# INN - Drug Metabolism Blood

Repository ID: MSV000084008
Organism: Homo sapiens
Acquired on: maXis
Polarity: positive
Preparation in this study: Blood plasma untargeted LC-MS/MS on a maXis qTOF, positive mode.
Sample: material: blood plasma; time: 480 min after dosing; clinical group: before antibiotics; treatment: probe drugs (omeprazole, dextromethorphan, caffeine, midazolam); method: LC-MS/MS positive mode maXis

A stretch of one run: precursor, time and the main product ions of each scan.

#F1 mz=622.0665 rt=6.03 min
Peak m/z | 338.253 | 339.250 | 340.257 | 477.976 | 540.005 | 619.488 | 620.490
Abundance | 4 | 15 | 4 | 3 | 11 | 100 | 53

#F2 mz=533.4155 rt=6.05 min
Peak m/z | 82.944 | 111.118 | 163.106 | 170.103 | 205.056 | 218.918 | 251.205 | 253.198 | 265.210 | 281.291 | 282.106 | 282.278 | 283.281 | 299.306 | 300.310 | 338.987 | 412.187 | 489.806 | 517.331 | 517.468 | 531.437 | 531.600
Abundance | 9 | 9 | 7 | 7 | 8 | 15 | 8 | 8 | 7 | 30 | 9 | 100 | 7 | 35 | 7 | 7 | 9 | 11 | 8 | 8 | 22 | 7

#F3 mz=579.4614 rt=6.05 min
Peak m/z | 139.104 | 178.886 | 265.217 | 279.228 | 391.359 | 405.373 | 450.370 | 477.390 | 523.443 | 525.460 | 537.331 | 541.462 | 542.456 | 543.465 | 545.485 | 559.477 | 560.477 | 561.493 | 562.485 | 576.462 | 577.457 | 579.462
Abundance | 14 | 14 | 29 | 31 | 26 | 15 | 20 | 16 | 15 | 21 | 19 | 53 | 15 | 32 | 44 | 100 | 40 | 39 | 18 | 34 | 58 | 51

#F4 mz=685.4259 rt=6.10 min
Peak m/z | 198.885 | 208.916 | 298.232 | 298.861 | 381.185 | 462.819 | 473.384 | 478.263 | 491.788 | 500.764 | 521.377 | 540.261 | 547.361 | 558.298 | 574.406 | 632.329 | 641.456 | 647.024 | 648.292 | 667.514 | 683.464 | 685.430
Abundance | 14 | 10 | 12 | 10 | 10 | 9 | 10 | 12 | 15 | 10 | 14 | 10 | 11 | 12 | 9 | 11 | 9 | 12 | 10 | 9 | 13 | 100

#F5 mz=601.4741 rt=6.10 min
Peak m/z | 80.947 | 155.108 | 183.139 | 189.104 | 211.164 | 243.105 | 279.231 | 281.245 | 291.199 | 299.260 | 317.209 | 321.234 | 341.302 | 468.298 | 482.437 | 500.237 | 527.480 | 545.481 | 558.024 | 598.460 | 599.309 | 599.462
Abundance | 8 | 8 | 7 | 7 | 9 | 7 | 12 | 27 | 9 | 13 | 10 | 6 | 7 | 8 | 7 | 7 | 7 | 6 | 7 | 18 | 8 | 100

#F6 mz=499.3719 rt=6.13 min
Peak m/z | 107.969 | 174.978 | 182.899 | 190.898 | 197.227 | 203.058 | 243.857 | 251.122 | 252.879 | 270.970 | 284.813 | 285.086 | 409.794 | 415.021 | 420.094 | 429.034 | 433.161 | 455.351 | 461.403 | 497.277 | 497.366 | 499.374
Abundance | 9 | 8 | 7 | 8 | 6 | 8 | 8 | 7 | 9 | 8 | 25 | 9 | 9 | 7 | 8 | 7 | 15 | 8 | 13 | 16 | 8 | 100

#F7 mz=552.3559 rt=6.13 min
Peak m/z | 163.143 | 181.159 | 216.924 | 249.114 | 298.154 | 299.168 | 381.236 | 423.297 | 437.302 | 497.420 | 501.463 | 502.468 | 511.328 | 515.431 | 517.447 | 529.643 | 533.461 | 535.377 | 548.354 | 549.391 | 549.431 | 550.628
Abundance | 7 | 6 | 6 | 9 | 9 | 7 | 7 | 7 | 7 | 6 | 18 | 8 | 7 | 11 | 7 | 7 | 20 | 7 | 7 | 9 | 7 | 100

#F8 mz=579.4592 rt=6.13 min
Peak m/z | 105.072 | 142.929 | 175.146 | 189.166 | 242.843 | 272.070 | 279.232 | 284.812 | 405.385 | 521.372 | 528.485 | 533.124 | 543.486 | 544.478 | 545.483 | 559.474 | 560.473 | 562.497 | 576.487 | 577.429 | 577.482 | 579.462
Abundance | 8 | 8 | 15 | 8 | 8 | 8 | 15 | 11 | 12 | 9 | 10 | 8 | 8 | 8 | 20 | 20 | 8 | 8 | 15 | 9 | 21 | 100

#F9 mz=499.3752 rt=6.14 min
Peak m/z | 80.952 | 107.083 | 137.010 | 142.941 | 162.901 | 189.015 | 234.936 | 274.282 | 280.107 | 284.818 | 285.820 | 302.817 | 307.013 | 307.966 | 321.846 | 349.798 | 375.297 | 475.399 | 497.291 | 499.370
Abundance | 12 | 12 | 6 | 9 | 7 | 8 | 10 | 6 | 8 | 27 | 6 | 8 | 10 | 8 | 11 | 6 | 7 | 6 | 12 | 100

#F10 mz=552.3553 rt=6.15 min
Peak m/z | 158.991 | 165.114 | 173.129 | 184.891 | 199.170 | 213.045 | 225.047 | 249.232 | 260.936 | 281.253 | 307.262 | 381.222 | 387.382 | 501.464 | 517.471 | 519.475 | 531.453 | 532.457 | 535.520 | 549.247 | 549.454 | 550.632
Abundance | 5 | 5 | 5 | 12 | 5 | 6 | 6 | 5 | 5 | 8 | 6 | 5 | 6 | 6 | 13 | 6 | 5 | 10 | 6 | 7 | 16 | 100

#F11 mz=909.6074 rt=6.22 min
Peak m/z | 80.946 | 124.086 | 143.008 | 186.891 | 193.114 | 198.245 | 229.064 | 245.106 | 247.166 | 248.172 | 251.118 | 301.216 | 310.861 | 428.970 | 499.282 | 500.282 | 545.281 | 575.422 | 579.297 | 594.474 | 685.443 | 736.573
Abundance | 15 | 27 | 10 | 11 | 13 | 12 | 13 | 18 | 100 | 17 | 12 | 18 | 11 | 11 | 11 | 12 | 11 | 11 | 10 | 12 | 30 | 11

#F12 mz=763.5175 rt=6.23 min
Peak m/z | 99.094 | 101.071 | 102.074 | 139.118 | 185.077 | 190.908 | 257.971 | 284.815 | 427.735 | 434.871 | 528.407 | 595.424 | 597.442 | 599.479 | 600.474 | 637.259 | 684.356 | 688.977 | 694.407 | 727.554 | 739.194 | 760.547
Abundance | 19 | 100 | 17 | 12 | 11 | 15 | 16 | 12 | 11 | 11 | 16 | 10 | 13 | 23 | 16 | 13 | 12 | 11 | 11 | 11 | 11 | 11

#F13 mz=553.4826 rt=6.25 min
Peak m/z | 109.105 | 110.106 | 144.988 | 242.030 | 255.227 | 261.974 | 284.818 | 291.278 | 321.278 | 352.796 | 477.415 | 489.468 | 517.462 | 518.477 | 519.477 | 533.470 | 533.511 | 536.465 | 537.489 | 550.627 | 551.461 | 551.637
Abundance | 7 | 8 | 7 | 7 | 6 | 6 | 8 | 7 | 7 | 7 | 7 | 9 | 26 | 7 | 17 | 6 | 6 | 8 | 7 | 100 | 7 | 58

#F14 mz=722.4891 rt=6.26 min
Peak m/z | 495.263 | 551.327 | 552.326 | 607.390 | 663.454 | 664.452 | 685.437 | 686.438
Abundance | 3 | 5 | 3 | 5 | 17 | 4 | 100 | 26

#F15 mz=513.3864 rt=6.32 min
Peak m/z | 85.065 | 123.041 | 142.939 | 192.151 | 192.902 | 216.930 | 231.776 | 253.109 | 272.019 | 272.921 | 282.999 | 286.173 | 290.826 | 300.767 | 328.126 | 342.790 | 380.743 | 455.361 | 477.462 | 482.021 | 494.868 | 513.393
Abundance | 8 | 8 | 11 | 5 | 7 | 6 | 6 | 5 | 5 | 5 | 6 | 8 | 7 | 5 | 6 | 6 | 7 | 5 | 6 | 7 | 7 | 100

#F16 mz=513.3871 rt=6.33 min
Peak m/z | 80.947 | 178.899 | 181.951 | 190.890 | 200.816 | 200.969 | 231.117 | 243.951 | 249.084 | 269.256 | 283.269 | 305.009 | 340.288 | 382.280 | 402.732 | 413.230 | 433.264 | 463.155 | 475.298 | 478.436 | 511.319 | 513.393
Abundance | 6 | 9 | 8 | 6 | 11 | 6 | 5 | 6 | 5 | 6 | 8 | 8 | 4 | 7 | 6 | 4 | 6 | 7 | 6 | 4 | 4 | 100

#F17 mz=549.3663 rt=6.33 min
Peak m/z | 80.947 | 132.984 | 184.884 | 200.886 | 217.044 | 266.249 | 270.022 | 279.281 | 379.365 | 393.384 | 462.764 | 469.306 | 475.231 | 485.375 | 491.413 | 513.384 | 517.472 | 531.375 | 541.447 | 547.349 | 547.432 | 547.498
Abundance | 100 | 37 | 25 | 25 | 30 | 28 | 30 | 44 | 28 | 25 | 26 | 28 | 27 | 28 | 31 | 89 | 38 | 37 | 29 | 34 | 77 | 30

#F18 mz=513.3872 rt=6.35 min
Peak m/z | 129.057 | 142.908 | 142.937 | 183.147 | 184.889 | 190.905 | 207.069 | 242.948 | 273.070 | 326.782 | 332.809 | 351.245 | 353.216 | 397.783 | 415.352 | 416.412 | 418.428 | 432.236 | 461.784 | 489.798 | 511.498 | 513.391
Abundance | 15 | 7 | 11 | 11 | 11 | 12 | 11 | 14 | 8 | 10 | 7 | 17 | 10 | 11 | 8 | 12 | 11 | 7 | 10 | 20 | 8 | 100

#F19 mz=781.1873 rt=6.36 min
Peak m/z | 273.136 | 282.816 | 297.086 | 299.067 | 342.780 | 355.068 | 356.075 | 357.075 | 371.099 | 372.110 | 373.102 | 430.096 | 438.187 | 440.213 | 445.113 | 447.125 | 450.263 | 505.118 | 613.313 | 615.304 | 734.365 | 781.188
Abundance | 4 | 4 | 8 | 6 | 8 | 8 | 4 | 8 | 5 | 5 | 9 | 3 | 3 | 3 | 9 | 3 | 3 | 3 | 3 | 3 | 5 | 100

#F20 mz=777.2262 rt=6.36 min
Peak m/z | 131.936 | 190.907 | 223.066 | 223.765 | 286.005 | 287.008 | 295.106 | 299.064 | 355.070 | 356.077 | 357.073 | 359.027 | 360.037 | 371.104 | 372.095 | 373.111 | 430.092 | 431.087 | 445.122 | 503.103 | 619.451 | 736.345
Abundance | 17 | 17 | 52 | 19 | 27 | 16 | 17 | 24 | 100 | 25 | 18 | 22 | 19 | 52 | 24 | 33 | 18 | 26 | 40 | 18 | 17 | 25

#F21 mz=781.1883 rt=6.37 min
Peak m/z | 184.074 | 207.030 | 224.067 | 242.011 | 242.855 | 281.050 | 282.054 | 299.060 | 311.145 | 344.763 | 355.067 | 359.028 | 371.105 | 372.099 | 374.088 | 407.220 | 429.086 | 430.102 | 447.119 | 447.142 | 505.107 | 781.186
Abundance | 4 | 4 | 6 | 3 | 3 | 3 | 5 | 4 | 3 | 3 | 4 | 3 | 3 | 5 | 4 | 3 | 4 | 3 | 3 | 4 | 3 | 100

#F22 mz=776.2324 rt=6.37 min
Peak m/z | 113.066 | 184.077 | 196.912 | 224.070 | 225.054 | 281.052 | 282.047 | 297.078 | 298.084 | 299.060 | 304.979 | 338.804 | 341.017 | 355.067 | 356.074 | 371.099 | 373.101 | 429.088 | 445.132 | 503.115 | 505.133 | 520.143
Abundance | 16 | 17 | 18 | 14 | 14 | 27 | 32 | 44 | 16 | 52 | 14 | 14 | 18 | 64 | 36 | 100 | 26 | 15 | 29 | 20 | 14 | 22

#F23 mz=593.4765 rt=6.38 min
Peak m/z | 139.113 | 158.967 | 179.165 | 222.004 | 256.817 | 266.948 | 279.228 | 284.812 | 296.812 | 310.314 | 314.758 | 317.207 | 339.246 | 340.257 | 380.922 | 441.226 | 444.963 | 469.332 | 535.368 | 571.381 | 590.490 | 593.474
Abundance | 9 | 14 | 10 | 16 | 10 | 9 | 24 | 17 | 10 | 25 | 10 | 21 | 19 | 13 | 9 | 12 | 9 | 15 | 11 | 9 | 13 | 100

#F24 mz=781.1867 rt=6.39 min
Peak m/z | 101.067 | 107.968 | 208.888 | 342.770 | 355.090 | 356.074 | 357.078 | 371.105 | 372.099 | 373.091 | 390.124 | 429.084 | 446.118 | 447.119 | 533.922 | 615.461 | 617.470 | 727.297 | 778.242 | 778.538 | 779.252 | 781.188
Abundance | 4 | 5 | 6 | 5 | 5 | 10 | 11 | 7 | 6 | 8 | 4 | 5 | 7 | 7 | 5 | 6 | 7 | 4 | 4 | 5 | 5 | 100

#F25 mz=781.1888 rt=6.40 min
Peak m/z | 161.002 | 226.043 | 337.938 | 342.779 | 355.076 | 356.080 | 357.072 | 359.029 | 361.017 | 371.112 | 373.101 | 447.121 | 478.743 | 506.108 | 554.802 | 609.136 | 615.438 | 617.474 | 765.642 | 778.230 | 778.590 | 781.192
Abundance | 6 | 6 | 7 | 11 | 7 | 7 | 8 | 12 | 8 | 7 | 13 | 10 | 6 | 8 | 6 | 6 | 6 | 6 | 7 | 9 | 13 | 100

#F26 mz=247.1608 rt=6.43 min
Peak m/z | 80.942 | 98.065 | 107.058 | 113.061 | 124.087 | 125.091 | 148.083 | 162.908 | 164.031 | 165.117 | 189.114 | 192.101 | 206.144 | 215.074 | 230.142
Abundance | 3 | 3 | 5 | 4 | 100 | 4 | 3 | 6 | 4 | 4 | 19 | 5 | 3 | 4 | 4

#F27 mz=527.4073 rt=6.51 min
Peak m/z | 82.943 | 132.985 | 175.026 | 175.077 | 184.890 | 188.917 | 190.903 | 190.980 | 208.916 | 218.923 | 242.836 | 284.809 | 301.047 | 362.722 | 375.244 | 446.706 | 452.887 | 470.715 | 508.423 | 525.393 | 525.602 | 527.405
Abundance | 18 | 10 | 7 | 16 | 24 | 15 | 51 | 9 | 13 | 8 | 12 | 9 | 8 | 12 | 11 | 10 | 12 | 9 | 7 | 12 | 7 | 100

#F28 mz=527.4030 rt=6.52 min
Peak m/z | 129.983 | 154.170 | 190.853 | 190.904 | 191.902 | 208.914 | 225.884 | 247.847 | 279.158 | 286.078 | 288.846 | 294.057 | 294.934 | 349.006 | 425.414 | 443.725 | 447.264 | 508.429 | 510.411 | 524.599 | 525.254 | 527.405
Abundance | 7 | 7 | 6 | 47 | 16 | 15 | 8 | 6 | 6 | 8 | 8 | 7 | 8 | 8 | 7 | 6 | 7 | 7 | 7 | 8 | 6 | 100

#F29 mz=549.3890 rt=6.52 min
Peak m/z | 98.915 | 115.964 | 123.077 | 133.102 | 140.045 | 151.958 | 238.109 | 242.846 | 252.869 | 264.863 | 273.026 | 273.820 | 343.035 | 360.715 | 388.116 | 458.994 | 494.006 | 514.394 | 546.407 | 547.348 | 547.470 | 549.386
Abundance | 14 | 15 | 14 | 15 | 13 | 13 | 15 | 16 | 13 | 17 | 16 | 15 | 21 | 13 | 14 | 14 | 18 | 16 | 20 | 14 | 33 | 100

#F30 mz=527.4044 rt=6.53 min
Peak m/z | 80.948 | 119.086 | 140.065 | 173.962 | 190.901 | 194.973 | 200.862 | 202.016 | 206.077 | 208.912 | 212.137 | 215.091 | 261.226 | 302.825 | 311.925 | 391.058 | 414.768 | 427.957 | 463.856 | 510.401 | 525.426 | 527.407
Abundance | 24 | 11 | 6 | 6 | 56 | 6 | 7 | 6 | 6 | 8 | 7 | 7 | 6 | 5 | 11 | 6 | 6 | 6 | 6 | 6 | 6 | 100

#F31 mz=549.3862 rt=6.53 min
Peak m/z | 133.100 | 173.132 | 183.119 | 190.903 | 194.104 | 196.866 | 197.066 | 207.121 | 219.169 | 236.173 | 254.213 | 256.984 | 271.086 | 372.696 | 393.305 | 409.039 | 413.210 | 485.944 | 530.297 | 537.830 | 547.426 | 549.390
Abundance | 10 | 11 | 11 | 17 | 9 | 8 | 12 | 14 | 8 | 12 | 13 | 9 | 14 | 8 | 8 | 15 | 9 | 10 | 9 | 11 | 9 | 100

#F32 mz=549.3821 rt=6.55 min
Peak m/z | 80.946 | 121.100 | 133.100 | 135.000 | 142.940 | 145.101 | 166.074 | 170.153 | 195.114 | 225.169 | 264.961 | 272.966 | 298.358 | 315.015 | 320.237 | 323.153 | 384.756 | 444.819 | 501.883 | 511.288 | 547.384 | 549.390
Abundance | 22 | 20 | 22 | 17 | 20 | 15 | 19 | 18 | 27 | 15 | 17 | 14 | 25 | 19 | 17 | 16 | 17 | 17 | 18 | 24 | 23 | 100

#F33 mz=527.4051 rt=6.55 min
Peak m/z | 80.945 | 174.055 | 180.895 | 184.892 | 190.877 | 190.905 | 191.185 | 191.913 | 206.921 | 208.917 | 219.203 | 226.948 | 262.032 | 264.771 | 274.838 | 310.934 | 314.089 | 314.872 | 323.938 | 356.107 | 459.156 | 527.403
Abundance | 10 | 12 | 9 | 21 | 10 | 31 | 12 | 10 | 9 | 31 | 9 | 8 | 10 | 9 | 12 | 13 | 15 | 11 | 18 | 10 | 12 | 100

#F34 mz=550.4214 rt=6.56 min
Peak m/z | 115.051 | 129.071 | 133.099 | 142.938 | 145.101 | 159.118 | 161.147 | 171.143 | 181.083 | 197.134 | 199.000 | 256.955 | 265.107 | 299.226 | 344.268 | 383.940 | 384.840 | 458.355 | 487.327 | 487.980 | 547.412 | 548.406
Abundance | 57 | 65 | 70 | 85 | 97 | 50 | 53 | 70 | 55 | 55 | 50 | 50 | 60 | 62 | 48 | 52 | 48 | 100 | 48 | 73 | 50 | 85

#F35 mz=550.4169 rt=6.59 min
Peak m/z | 142.063 | 158.965 | 159.116 | 167.091 | 170.104 | 173.138 | 201.165 | 203.153 | 210.883 | 211.149 | 212.154 | 223.153 | 279.216 | 280.826 | 347.274 | 362.795 | 371.104 | 385.137 | 421.208 | 458.352 | 543.958 | 550.421
Abundance | 16 | 17 | 22 | 15 | 16 | 25 | 14 | 19 | 14 | 14 | 27 | 22 | 15 | 18 | 20 | 15 | 18 | 16 | 15 | 22 | 17 | 100

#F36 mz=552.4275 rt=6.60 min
Peak m/z | 82.944 | 119.087 | 132.093 | 171.119 | 173.132 | 175.149 | 187.153 | 197.130 | 212.153 | 216.923 | 249.172 | 291.218 | 298.345 | 337.254 | 383.319 | 458.349 | 460.374 | 499.460 | 550.421 | 550.569 | 550.631 | 552.426
Abundance | 5 | 5 | 7 | 11 | 9 | 6 | 7 | 5 | 8 | 9 | 5 | 5 | 8 | 5 | 5 | 5 | 7 | 8 | 19 | 5 | 100 | 10

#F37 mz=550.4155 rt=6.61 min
Peak m/z | 131.088 | 142.940 | 147.117 | 156.984 | 158.105 | 171.115 | 173.132 | 181.100 | 202.120 | 212.149 | 225.161 | 235.139 | 260.209 | 265.198 | 304.219 | 375.118 | 375.961 | 458.351 | 466.345 | 483.494 | 508.322 | 550.412
Abundance | 36 | 63 | 38 | 38 | 46 | 69 | 100 | 40 | 48 | 35 | 71 | 34 | 34 | 39 | 41 | 50 | 35 | 85 | 42 | 37 | 41 | 78

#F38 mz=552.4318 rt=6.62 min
Peak m/z | 121.099 | 133.103 | 159.118 | 161.132 | 171.118 | 173.132 | 199.151 | 208.900 | 227.142 | 242.847 | 282.275 | 288.196 | 323.133 | 458.355 | 460.373 | 475.798 | 549.370 | 550.085 | 550.231 | 550.418 | 550.629 | 552.435
Abundance | 7 | 8 | 10 | 7 | 10 | 20 | 8 | 9 | 6 | 6 | 8 | 6 | 7 | 8 | 6 | 6 | 7 | 10 | 7 | 10 | 100 | 13

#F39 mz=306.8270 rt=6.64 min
Peak m/z | 80.947 | 90.975 | 138.907 | 140.905 | 140.960 | 174.961 | 182.897 | 245.085 | 305.157 | 305.246 | 305.276
Abundance | 100 | 24 | 8 | 22 | 9 | 7 | 10 | 8 | 38 | 5 | 10

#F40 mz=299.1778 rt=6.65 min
Peak m/z | 90.977 | 131.088 | 163.901 | 178.901 | 184.892 | 242.211 | 253.196 | 279.232 | 283.279 | 299.181
Abundance | 7 | 8 | 5 | 7 | 9 | 5 | 10 | 5 | 8 | 100

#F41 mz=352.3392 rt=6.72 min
Peak m/z | 75.027 | 99.062 | 119.082 | 123.040 | 125.134 | 128.096 | 141.107 | 165.162 | 189.173 | 197.014 | 197.177 | 203.169 | 226.954 | 231.215 | 250.076 | 309.294 | 310.301 | 311.311 | 329.327 | 330.331 | 334.080 | 347.340
Abundance | 10 | 14 | 10 | 10 | 12 | 11 | 11 | 11 | 11 | 14 | 12 | 10 | 13 | 19 | 17 | 14 | 10 | 14 | 100 | 29 | 12 | 13

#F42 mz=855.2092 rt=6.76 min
Peak m/z | 216.923 | 223.068 | 235.097 | 293.025 | 297.082 | 301.065 | 341.015 | 355.071 | 357.074 | 359.017 | 361.033 | 371.101 | 372.109 | 373.105 | 446.125 | 447.117 | 448.131 | 518.010 | 519.447 | 579.118 | 656.737 | 855.207
Abundance | 7 | 13 | 7 | 9 | 18 | 12 | 10 | 16 | 10 | 10 | 10 | 17 | 16 | 16 | 18 | 10 | 10 | 11 | 10 | 8 | 8 | 100

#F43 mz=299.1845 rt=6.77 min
Peak m/z | 82.944 | 90.977 | 162.903 | 190.902 | 283.182 | 284.291 | 299.182
Abundance | 6 | 7 | 4 | 4 | 7 | 3 | 100

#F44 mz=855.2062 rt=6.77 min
Peak m/z | 190.903 | 191.901 | 224.061 | 298.088 | 299.062 | 341.025 | 342.779 | 345.021 | 355.082 | 356.067 | 357.084 | 372.108 | 373.109 | 375.811 | 433.070 | 494.734 | 563.397 | 616.924 | 685.442 | 686.505 | 721.283 | 855.208
Abundance | 8 | 5 | 4 | 5 | 15 | 6 | 7 | 5 | 5 | 8 | 6 | 8 | 7 | 6 | 6 | 5 | 6 | 5 | 5 | 7 | 6 | 100

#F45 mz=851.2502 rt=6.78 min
Peak m/z | 197.928 | 267.001 | 281.048 | 281.111 | 295.933 | 297.083 | 298.082 | 299.061 | 300.061 | 321.863 | 355.070 | 356.069 | 357.065 | 371.100 | 372.098 | 415.932 | 429.084 | 445.117 | 446.118 | 448.128 | 465.865 | 520.170
Abundance | 44 | 60 | 78 | 46 | 41 | 41 | 48 | 88 | 50 | 35 | 100 | 49 | 78 | 89 | 54 | 59 | 40 | 96 | 69 | 48 | 37 | 36

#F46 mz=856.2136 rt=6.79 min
Peak m/z | 79.014 | 80.947 | 190.903 | 225.050 | 241.993 | 253.097 | 268.926 | 300.056 | 342.767 | 348.787 | 357.078 | 358.073 | 359.767 | 372.107 | 400.735 | 415.704 | 523.768 | 681.849 | 698.483 | 725.272 | 733.256 | 807.076
Abundance | 71 | 67 | 90 | 84 | 73 | 92 | 65 | 65 | 67 | 76 | 100 | 65 | 78 | 94 | 84 | 84 | 67 | 69 | 82 | 73 | 69 | 90

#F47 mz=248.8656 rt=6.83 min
Peak m/z | 80.948 | 124.085 | 125.089 | 148.088 | 179.092 | 247.167
Abundance | 31 | 100 | 28 | 16 | 5 | 21

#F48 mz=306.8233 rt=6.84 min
Peak m/z | 80.947 | 82.946 | 90.975 | 136.112 | 136.982 | 140.905 | 221.147 | 249.257 | 305.160
Abundance | 24 | 11 | 7 | 7 | 6 | 15 | 10 | 6 | 100

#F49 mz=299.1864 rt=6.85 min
Peak m/z | 80.945 | 90.972 | 174.132 | 184.889 | 185.889 | 253.184 | 258.279 | 299.185
Abundance | 11 | 11 | 12 | 12 | 9 | 7 | 11 | 100

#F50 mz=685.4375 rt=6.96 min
Peak m/z | 80.947 | 107.972 | 168.062 | 175.030 | 190.901 | 191.904 | 214.123 | 222.856 | 227.954 | 313.059 | 334.843 | 342.769 | 352.802 | 452.893 | 515.987 | 516.175 | 518.681 | 566.567 | 629.560 | 631.557 | 683.449 | 685.436
Abundance | 4 | 7 | 4 | 4 | 13 | 5 | 4 | 5 | 6 | 5 | 6 | 5 | 9 | 4 | 4 | 5 | 6 | 4 | 4 | 4 | 7 | 100

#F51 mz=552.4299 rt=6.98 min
Peak m/z | 80.946 | 139.113 | 170.108 | 189.959 | 190.171 | 190.908 | 196.867 | 214.010 | 216.923 | 218.924 | 235.152 | 239.919 | 267.205 | 314.874 | 371.164 | 384.834 | 413.246 | 523.024 | 531.013 | 550.416 | 550.452 | 550.628
Abundance | 4 | 4 | 4 | 4 | 3 | 4 | 3 | 3 | 6 | 4 | 4 | 4 | 3 | 4 | 4 | 3 | 4 | 6 | 4 | 4 | 4 | 100

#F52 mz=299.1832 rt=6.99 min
Peak m/z | 96.920 | 132.985 | 158.966 | 184.885 | 226.947 | 240.919 | 282.283 | 299.185
Abundance | 7 | 11 | 15 | 13 | 16 | 5 | 10 | 100

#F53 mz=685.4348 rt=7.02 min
Peak m/z | 107.964 | 150.978 | 158.966 | 206.896 | 220.835 | 223.096 | 227.879 | 284.119 | 287.905 | 312.979 | 335.113 | 352.903 | 373.238 | 376.870 | 388.975 | 515.691 | 630.462 | 631.574 | 649.017 | 652.225 | 683.437 | 685.439
Abundance | 17 | 9 | 14 | 11 | 8 | 11 | 12 | 10 | 9 | 10 | 10 | 10 | 11 | 8 | 11 | 9 | 10 | 10 | 10 | 10 | 10 | 100

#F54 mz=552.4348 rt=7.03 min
Peak m/z | 80.947 | 90.974 | 133.086 | 150.936 | 160.002 | 160.122 | 192.962 | 198.124 | 199.136 | 203.143 | 209.137 | 216.923 | 241.199 | 256.903 | 268.219 | 298.347 | 330.835 | 460.375 | 461.378 | 550.252 | 550.628 | 552.434
Abundance | 3 | 4 | 4 | 3 | 4 | 7 | 4 | 4 | 5 | 4 | 6 | 6 | 4 | 6 | 5 | 4 | 4 | 16 | 5 | 3 | 100 | 10

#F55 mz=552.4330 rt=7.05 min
Peak m/z | 80.946 | 111.083 | 169.108 | 170.111 | 175.106 | 183.825 | 197.140 | 209.082 | 216.925 | 253.195 | 298.343 | 378.805 | 391.918 | 460.370 | 550.574 | 550.630 | 552.428
Abundance | 3 | 4 | 3 | 3 | 4 | 4 | 4 | 7 | 11 | 3 | 3 | 4 | 3 | 6 | 3 | 100 | 5

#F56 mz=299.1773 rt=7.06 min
Peak m/z | 80.946 | 90.977 | 123.065 | 172.980 | 184.890 | 190.946 | 235.894 | 255.144 | 258.867
Abundance | 59 | 68 | 90 | 56 | 76 | 78 | 41 | 100 | 76

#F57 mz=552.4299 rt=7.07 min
Peak m/z | 95.085 | 119.083 | 138.093 | 151.111 | 161.133 | 187.107 | 191.892 | 200.160 | 205.192 | 216.921 | 217.100 | 218.921 | 226.160 | 228.178 | 248.139 | 259.100 | 303.973 | 308.263 | 376.891 | 460.372 | 550.629 | 552.427
Abundance | 5 | 4 | 5 | 5 | 4 | 4 | 5 | 6 | 4 | 4 | 4 | 6 | 4 | 4 | 4 | 5 | 6 | 5 | 4 | 8 | 100 | 12

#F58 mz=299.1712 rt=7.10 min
Peak m/z | 80.946 | 82.943 | 90.976 | 133.087 | 134.017 | 155.144 | 170.961 | 184.890 | 186.865 | 196.951 | 215.941 | 253.184 | 254.182
Abundance | 100 | 28 | 26 | 24 | 18 | 22 | 29 | 18 | 17 | 26 | 25 | 24 | 24

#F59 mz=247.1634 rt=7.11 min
Peak m/z | 80.949 | 124.087 | 125.086 | 148.048 | 148.085 | 149.091 | 165.109 | 189.110 | 199.989 | 206.144 | 219.889 | 230.139
Abundance | 7 | 100 | 6 | 4 | 8 | 5 | 8 | 12 | 4 | 11 | 4 | 6

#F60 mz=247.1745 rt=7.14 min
Peak m/z | 80.947 | 124.088 | 125.092 | 129.947 | 137.958 | 148.089 | 161.955 | 165.101 | 166.120 | 189.118 | 199.966 | 206.142 | 236.891 | 245.197
Abundance | 12 | 100 | 14 | 4 | 6 | 13 | 5 | 6 | 5 | 4 | 3 | 8 | 6 | 4

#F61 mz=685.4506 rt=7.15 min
Peak m/z | 206.003 | 206.796 | 206.899 | 215.008 | 226.956 | 233.070 | 244.845 | 280.896 | 302.831 | 312.941 | 335.219 | 410.767 | 412.890 | 429.083 | 429.112 | 446.805 | 448.804 | 556.961 | 569.379 | 643.192 | 653.145 | 682.491
Abundance | 46 | 74 | 47 | 53 | 51 | 57 | 47 | 53 | 46 | 50 | 50 | 60 | 51 | 65 | 71 | 74 | 53 | 53 | 100 | 75 | 47 | 49

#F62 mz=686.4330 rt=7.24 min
Peak m/z | 157.985 | 158.964 | 177.035 | 203.027 | 236.014 | 243.951 | 338.020 | 344.788 | 347.287 | 348.785 | 354.897 | 391.950 | 434.851 | 459.116 | 459.185 | 517.056 | 519.270 | 569.401 | 570.752 | 640.996 | 683.523 | 686.440
Abundance | 23 | 39 | 20 | 15 | 20 | 25 | 16 | 19 | 19 | 18 | 17 | 16 | 21 | 24 | 19 | 16 | 22 | 21 | 17 | 17 | 17 | 100

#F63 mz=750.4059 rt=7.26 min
Peak m/z | 87.055 | 191.144 | 198.864 | 216.918 | 226.948 | 317.007 | 353.892 | 416.795 | 438.789 | 486.502 | 534.153 | 543.194 | 563.169 | 574.048 | 591.042 | 685.977 | 709.383 | 710.388 | 711.380 | 712.382 | 746.985 | 747.607
Abundance | 7 | 7 | 11 | 8 | 8 | 9 | 9 | 7 | 7 | 10 | 8 | 7 | 7 | 7 | 7 | 7 | 100 | 25 | 45 | 32 | 8 | 12
